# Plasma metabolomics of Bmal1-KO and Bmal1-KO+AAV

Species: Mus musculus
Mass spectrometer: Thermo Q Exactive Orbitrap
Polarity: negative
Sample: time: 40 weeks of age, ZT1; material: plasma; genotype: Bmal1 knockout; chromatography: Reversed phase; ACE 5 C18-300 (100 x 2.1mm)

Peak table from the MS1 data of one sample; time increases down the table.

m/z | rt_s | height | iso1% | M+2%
646.634 | 43 | 2.2e5 | - | -
672.641 | 43 | 2.2e5 | - | -
514.739 | 43 | 2.0e5 | - | -
632.654 | 43 | 2.0e5 | - | -
612.684 | 43 | 1.9e5 | - | -
656.665 | 43 | 1.9e5 | - | -
596.710 | 43 | 1.5e5 | - | -
512.742 | 43 | 1.5e5 | - | -
386.795 | 43 | 1.4e5 | - | -
330.835 | 43 | 1.3e5 | - | -
574.696 | 43 | 1.2e5 | - | -
156.925 | 43 | 1.1e5 | - | -
348.813 | 43 | 8.6e5 | - | -
404.775 | 43 | 7.5e5 | - | -
488.737 | 43 | 7.5e5 | - | -
216.937 | 43 | 5.6e5 | - | -
604.653 | 43 | 5.2e5 | - | -
546.695 | 43 | 4.9e5 | - | -
490.734 | 43 | 4.5e5 | - | -
402.778 | 43 | 4.4e5 | - | -
606.650 | 43 | 4.4e5 | - | -
486.739 | 43 | 4.3e5 | - | -
460.737 | 43 | 4.3e5 | - | -
548.692 | 43 | 3.7e5 | - | -
588.679 | 43 | 3.6e5 | - | -
522.688 | 43 | 3.5e5 | - | -
432.775 | 43 | 3.2e5 | - | -
620.627 | 43 | 3.0e5 | - | -
504.710 | 43 | 2.6e5 | - | -
608.648 | 43 | 2.5e5 | - | -
664.610 | 43 | 2.4e5 | - | -
562.669 | 43 | 2.4e5 | - | -
446.751 | 43 | 2.2e5 | - | -
528.724 | 43 | 2.1e5 | - | -
602.657 | 43 | 2.1e5 | - | -
518.692 | 43 | 1.8e5 | - | -
388.793 | 43 | 1.7e5 | - | -
502.714 | 43 | 1.7e5 | - | -
550.690 | 43 | 1.6e5 | - | -
662.613 | 43 | 1.5e5 | - | -
618.678 | 43 | 1.5e5 | - | -
444.754 | 43 | 1.4e5 | - | -
838.484 | 43 | 1.4e5 | - | -
492.731 | 43 | 1.4e5 | - | -
448.750 | 43 | 1.3e5 | - | -
666.606 | 43 | 1.2e5 | - | -
462.734 | 43 | 8.1e5 | - | -
420.749 | 43 | 7.3e5 | - | -
464.731 | 43 | 6.1e5 | - | -
406.772 | 43 | 4.8e5 | - | -
164.909 | 43 | 4.6e5 | - | -
578.649 | 43 | 4.4e5 | - | -
580.647 | 43 | 4.2e5 | - | -
520.691 | 43 | 4.0e5 | - | -
622.625 | 43 | 3.7e5 | - | -
482.701 | 43 | 3.3e5 | - | -
164.927 | 43 | 3.0e5 | - | -
466.728 | 43 | 2.6e5 | - | -
582.643 | 43 | 2.5e5 | - | -
638.602 | 43 | 2.4e5 | - | -
524.686 | 43 | 2.2e5 | - | -
544.698 | 43 | 2.0e5 | - | -
350.810 | 43 | 1.9e5 | - | -
830.453 | 43 | 1.8e5 | - | -
680.585 | 43 | 1.8e5 | - | -
408.768 | 43 | 1.8e5 | - | -
624.622 | 43 | 1.6e5 | - | -
854.458 | 43 | 1.4e5 | - | -
156.895 | 43 | 1.4e5 | - | -
308.827 | 43 | 1.3e5 | - | -
516.651 | 43 | 1.2e5 | - | -
478.708 | 43 | 8.8e5 | - | -
480.705 | 43 | 7.0e5 | - | -
596.622 | 43 | 6.5e5 | - | -
138.921 | 43 | 6.4e5 | - | -
594.624 | 43 | 6.3e5 | - | -
396.743 | 43 | 5.6e5 | - | -
612.596 | 43 | 5.4e5 | - | -
364.787 | 43 | 5.3e5 | - | -
476.711 | 43 | 4.9e5 | - | -
536.666 | 43 | 4.9e5 | - | -
456.699 | 43 | 4.8e5 | - | -
512.657 | 43 | 4.8e5 | - | -
422.746 | 43 | 4.7e5 | - | -
140.918 | 43 | 4.7e5 | - | -
510.660 | 43 | 4.6e5 | - | -
598.618 | 43 | 4.5e5 | - | -
610.599 | 43 | 4.3e5 | - | -
450.707 | 43 | 4.2e5 | - | -
418.752 | 43 | 4.1e5 | - | -
614.593 | 43 | 3.4e5 | - | -
572.614 | 43 | 3.4e5 | - | -
84.990 | 43 | 3.2e5 | - | -
540.660 | 43 | 2.6e5 | - | -
820.429 | 43 | 2.5e5 | - | -
654.581 | 43 | 2.4e5 | - | -
592.628 | 43 | 2.4e5 | - | -
424.744 | 43 | 2.3e5 | - | -
506.707 | 43 | 2.3e5 | - | -
636.604 | 43 | 2.2e5 | - | -
